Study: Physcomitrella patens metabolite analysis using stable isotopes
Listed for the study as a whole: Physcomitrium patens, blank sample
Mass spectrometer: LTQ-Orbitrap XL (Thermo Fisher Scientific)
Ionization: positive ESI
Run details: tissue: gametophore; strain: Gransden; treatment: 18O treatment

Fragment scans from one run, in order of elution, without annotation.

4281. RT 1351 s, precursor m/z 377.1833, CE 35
127.1032 ... 4
187.1064 ... 4
231.0565 ... 70
249.1006 ... 6
315.1535 ... 10
340.9094 ... 18
358.9465 ... 100

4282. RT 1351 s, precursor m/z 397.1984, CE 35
149.0087 ... 5
230.9810 ... 6
361.0336 ... 13
376.9196 ... 6
378.4511 ... 31
379.0925 ... 100

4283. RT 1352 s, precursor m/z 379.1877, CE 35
213.1161 ... 10
231.0418 ... 52
233.0826 ... 14
243.1509 ... 15
271.1504 ... 54
272.1923 ... 12
291.1534 ... 8
317.0993 ... 10
319.0694 ... 35
320.2328 ... 7
342.8987 ... 20
360.3250 ... 15
361.0091 ... 100
369.9232 ... 6

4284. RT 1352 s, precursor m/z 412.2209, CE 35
377.1837 ... 14
394.1635 ... 20
394.8980 ... 100

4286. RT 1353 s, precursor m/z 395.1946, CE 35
147.0107 ... 6
231.0345 ... 6
359.0424 ... 9
376.2743 ... 15
376.9640 ... 100

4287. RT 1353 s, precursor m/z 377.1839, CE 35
127.0519 ... 4
187.1066 ... 6
231.0076 ... 67
248.9842 ... 7
315.0490 ... 8
317.1938 ... 12
318.2745 ... 5
340.8163 ... 22
358.9929 ... 100

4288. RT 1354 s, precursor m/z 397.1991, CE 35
149.0528 ... 4
231.0224 ... 5
360.9806 ... 12
376.2487 ... 5
376.8929 ... 12
378.9685 ... 100
388.1810 ... 5

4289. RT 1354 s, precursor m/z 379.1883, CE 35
213.0545 ... 8
231.0350 ... 58
233.2278 ... 10
243.1027 ... 8
271.1413 ... 25
272.2395 ... 6
291.0522 ... 4
317.1746 ... 8
319.2003 ... 23
320.2166 ... 7
342.8592 ... 23
360.3045 ... 12
360.9619 ... 100
369.6850 ... 9

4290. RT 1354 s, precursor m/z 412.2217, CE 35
376.3835 ... 6
377.0464 ... 21
394.3463 ... 50
394.9964 ... 100
403.0450 ... 5

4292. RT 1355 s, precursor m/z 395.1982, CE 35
147.1088 ... 5
231.0452 ... 11
248.9902 ... 11
359.0131 ... 9
376.1561 ... 19
376.9175 ... 100

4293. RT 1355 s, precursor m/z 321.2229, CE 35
120.1161 ... 100
146.0556 ... 6
166.1357 ... 45
174.1413 ... 11
192.1548 ... 4
216.1262 ... 17
234.2171 ... 39
262.2480 ... 7
275.2216 ... 64
303.1884 ... 4

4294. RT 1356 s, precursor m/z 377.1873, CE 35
126.9879 ... 6
129.0591 ... 10
231.0463 ... 78
249.1241 ... 11
315.1013 ... 10
317.1456 ... 5
340.8450 ... 19
358.9592 ... 100

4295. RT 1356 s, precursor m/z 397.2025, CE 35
129.0354 ... 5
148.9611 ... 7
231.0449 ... 24
248.9205 ... 25
250.8404 ... 13
313.1890 ... 7
359.1930 ... 6
361.1308 ... 10
375.9230 ... 15
376.7130 ... 100
378.4228 ... 44
379.1489 ... 96
386.9290 ... 4
387.9259 ... 10

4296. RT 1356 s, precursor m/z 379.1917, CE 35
127.0107 ... 4
177.1232 ... 4
187.0217 ... 4
213.2218 ... 5
231.0475 ... 53
233.2033 ... 13
243.1247 ... 7
250.8441 ... 9
257.0323 ... 4
271.1486 ... 27
272.2341 ... 6
291.0898 ... 5
317.0883 ... 11
319.2167 ... 26
320.1844 ... 7
342.8428 ... 19
360.2023 ... 17
361.0209 ... 100
369.8827 ... 17
370.6853 ... 6

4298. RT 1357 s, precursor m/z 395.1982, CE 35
230.9668 ... 16
248.8763 ... 17
358.9770 ... 5
375.9070 ... 10
376.7680 ... 100

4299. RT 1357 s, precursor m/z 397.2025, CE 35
129.1273 ... 8
231.0072 ... 26
248.8687 ... 28
251.0273 ... 10
361.1619 ... 4
375.9885 ... 10
376.6924 ... 100
377.8631 ... 5
378.8682 ... 75

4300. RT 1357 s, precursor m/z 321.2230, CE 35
120.0659 ... 100
146.1378 ... 9
166.1365 ... 55
174.1049 ... 11
192.0943 ... 4
216.1863 ... 24
234.1631 ... 50
262.0696 ... 4
275.2995 ... 62

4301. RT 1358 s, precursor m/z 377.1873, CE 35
127.0063 ... 15
128.9975 ... 35
145.0229 ... 5
230.9670 ... 100
248.3008 ... 11
249.0696 ... 50
315.2778 ... 6
317.2003 ... 5
340.9091 ... 16
358.4092 ... 16
359.0564 ... 68

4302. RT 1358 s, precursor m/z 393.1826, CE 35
145.0045 ... 50
172.9741 ... 6
181.1524 ... 8
194.9469 ... 8
218.0907 ... 7
225.2333 ... 6
235.0434 ... 11
236.9876 ... 8
244.1144 ... 13
247.2539 ... 8
257.1591 ... 7
259.0495 ... 26
265.2416 ... 6
271.2016 ... 16
287.2370 ... 11
288.1748 ... 12
305.3179 ... 8
315.8601 ... 7
319.1218 ... 8
320.7300 ... 13
323.8770 ... 10
324.6778 ... 19
325.2821 ... 10
334.2939 ... 22
339.2559 ... 11
348.1431 ... 12
349.2021 ... 21
357.0433 ... 18
363.3038 ... 8
364.1335 ... 13
370.4057 ... 12
373.3849 ... 6
375.0273 ... 100
375.7104 ... 9
376.3555 ... 29
379.4020 ... 39

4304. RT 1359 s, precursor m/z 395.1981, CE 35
129.0395 ... 4
231.0014 ... 18
248.9633 ... 23
358.9828 ... 4
376.0236 ... 17
376.7474 ... 100

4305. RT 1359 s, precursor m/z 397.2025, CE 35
126.9881 ... 4
129.1200 ... 7
230.9646 ... 27
248.9214 ... 31
251.1719 ... 7
359.0640 ... 5
376.0498 ... 23
376.8018 ... 100
378.1724 ... 11
378.8921 ... 49

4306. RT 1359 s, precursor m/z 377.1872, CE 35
126.9639 ... 20
129.0522 ... 50
145.0689 ... 6
230.9472 ... 100
249.0131 ... 66
315.0545 ... 5
317.1768 ... 5
340.8734 ... 11
358.4117 ... 12
359.0445 ... 45

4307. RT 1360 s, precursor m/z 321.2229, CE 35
120.0568 ... 100
146.0598 ... 9
166.0544 ... 49
174.0210 ... 13
234.1031 ... 45
262.2509 ... 7
275.2002 ... 59

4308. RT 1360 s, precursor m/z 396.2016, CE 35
199.1915 ... 6
213.2575 ... 12
217.2336 ... 7
228.8709 ... 6
231.1047 ... 9
249.0701 ... 12
261.1179 ... 18
263.2916 ... 5
282.9581 ... 5
289.3342 ... 7
293.2471 ... 4
307.1763 ... 5
322.6861 ... 9
335.1286 ... 6
336.1428 ... 11
337.1093 ... 9
349.2107 ... 9
350.0147 ... 5
351.1223 ... 15
352.1409 ... 17
357.4293 ... 6
361.3316 ... 4
363.3162 ... 4
364.2614 ... 24
367.0893 ... 16
368.1949 ... 5
372.4101 ... 17
373.7133 ... 8
375.9156 ... 19
376.9587 ... 100
378.3037 ... 60
379.3050 ... 21
381.2599 ... 7
381.9934 ... 4
386.7092 ... 32
389.8744 ... 7

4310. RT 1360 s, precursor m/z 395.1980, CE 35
231.0124 ... 18
248.9021 ... 25
376.1103 ... 19
376.7786 ... 100

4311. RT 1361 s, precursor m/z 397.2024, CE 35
129.0167 ... 6
231.0548 ... 21
248.9095 ... 25
251.1241 ... 7
375.6684 ... 5
376.6572 ... 100
378.2165 ... 11
378.9701 ... 34

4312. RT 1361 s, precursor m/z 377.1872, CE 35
126.9814 ... 21
129.0876 ... 55
144.9776 ... 8
230.9386 ... 100
248.8096 ... 94
340.9790 ... 8
358.9421 ... 41

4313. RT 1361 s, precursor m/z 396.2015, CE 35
129.1028 ... 4
203.1221 ... 5
230.9627 ... 18
240.0663 ... 5
249.0164 ... 26
250.1616 ... 12
267.1362 ... 6
314.2391 ... 5
315.8878 ... 10
329.1389 ... 9
332.3207 ... 5
335.7811 ... 4
337.1049 ... 4
338.1815 ... 5
349.3033 ... 10
350.3018 ... 6
351.1633 ... 6
352.2505 ... 9
356.8488 ... 6
359.3665 ... 11
363.8946 ... 5
365.2932 ... 5
366.8438 ... 4
375.4597 ... 8
376.7030 ... 100
377.4176 ... 34
378.0598 ... 83
379.1684 ... 20
381.3183 ... 5
382.1503 ... 9
386.3984 ... 30

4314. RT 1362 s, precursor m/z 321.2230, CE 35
120.0458 ... 100
146.0377 ... 10
166.1467 ... 58
174.0632 ... 11
188.1689 ... 4
192.0843 ... 5
216.0758 ... 22
234.1513 ... 47
262.1489 ... 8
275.1718 ... 62
303.1369 ... 10

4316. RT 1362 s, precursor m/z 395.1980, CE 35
129.1569 ... 4
230.9555 ... 22
248.9998 ... 20
358.8922 ... 4
375.9450 ... 14
376.8351 ... 100

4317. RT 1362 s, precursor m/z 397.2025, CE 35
129.0413 ... 8
231.1291 ... 25
248.9031 ... 33
251.1487 ... 10
376.2276 ... 43
376.8410 ... 100
377.8457 ... 5
378.7848 ... 60

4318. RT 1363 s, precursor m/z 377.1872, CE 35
126.9791 ... 24
129.1310 ... 54
144.9924 ... 7
230.9486 ... 100
248.9343 ... 69
317.1965 ... 8
340.8726 ... 10
358.3711 ... 8
359.0405 ... 39

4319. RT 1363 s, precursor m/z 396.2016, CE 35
231.1336 ... 15
248.8809 ... 15
322.0109 ... 8
335.8252 ... 5
352.0923 ... 9
359.2054 ... 4
360.3291 ... 9
364.1745 ... 5
376.0720 ... 14
376.9760 ... 100
378.3213 ... 23
379.2849 ... 6
381.3138 ... 20

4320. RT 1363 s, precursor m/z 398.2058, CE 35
132.0506 ... 8
149.0414 ... 4
230.9254 ... 11
231.9510 ... 11
248.8685 ... 15
250.0155 ... 18
251.0252 ... 9
252.0683 ... 5
261.1204 ... 6
277.3197 ... 7
313.2127 ... 6
314.2297 ... 5
359.7169 ... 4
362.0828 ... 4
375.9922 ... 5
377.0207 ... 20
377.7538 ... 100
379.2499 ... 8
380.1109 ... 70
389.0048 ... 16

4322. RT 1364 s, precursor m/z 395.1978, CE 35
129.0946 ... 5
230.9700 ... 23
248.8846 ... 30
358.9808 ... 6
376.1525 ... 29
376.7951 ... 100

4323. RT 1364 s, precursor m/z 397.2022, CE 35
129.1142 ... 8
149.1227 ... 5
230.9780 ... 30
233.1122 ... 5
249.0225 ... 29
251.0090 ... 14
358.8331 ... 6
376.1139 ... 25
376.7715 ... 100
378.0212 ... 11
378.8860 ... 56

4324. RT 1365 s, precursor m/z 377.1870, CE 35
126.9904 ... 22
129.0633 ... 47
145.1019 ... 5
175.2271 ... 5
231.0473 ... 100
248.1917 ... 10
248.9748 ... 71
317.2447 ... 14
318.2407 ... 6
340.9564 ... 11
358.2899 ... 8
358.9850 ... 49

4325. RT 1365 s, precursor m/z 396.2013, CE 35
215.1371 ... 5
231.0567 ... 10
231.9308 ... 4
233.1712 ... 4
249.0316 ... 12
250.1158 ... 10
298.2358 ... 6
322.3745 ... 4
327.0046 ... 5
334.1407 ... 5
335.2831 ... 6
342.0020 ... 6
346.2895 ... 5
350.1793 ... 11
351.1605 ... 5
352.1397 ... 19
359.4438 ... 7
360.1971 ... 5
363.6744 ... 10
365.3901 ... 8
368.1826 ... 5
373.4024 ... 13
376.8405 ... 13
377.9445 ... 100
378.9735 ... 8
387.3978 ... 28

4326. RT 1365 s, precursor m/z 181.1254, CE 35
163.1176 ... 100

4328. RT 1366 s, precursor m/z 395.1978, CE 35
129.1201 ... 4
146.9113 ... 5
230.9380 ... 22
248.9391 ... 34
358.8327 ... 7
375.7089 ... 6
376.7379 ... 100
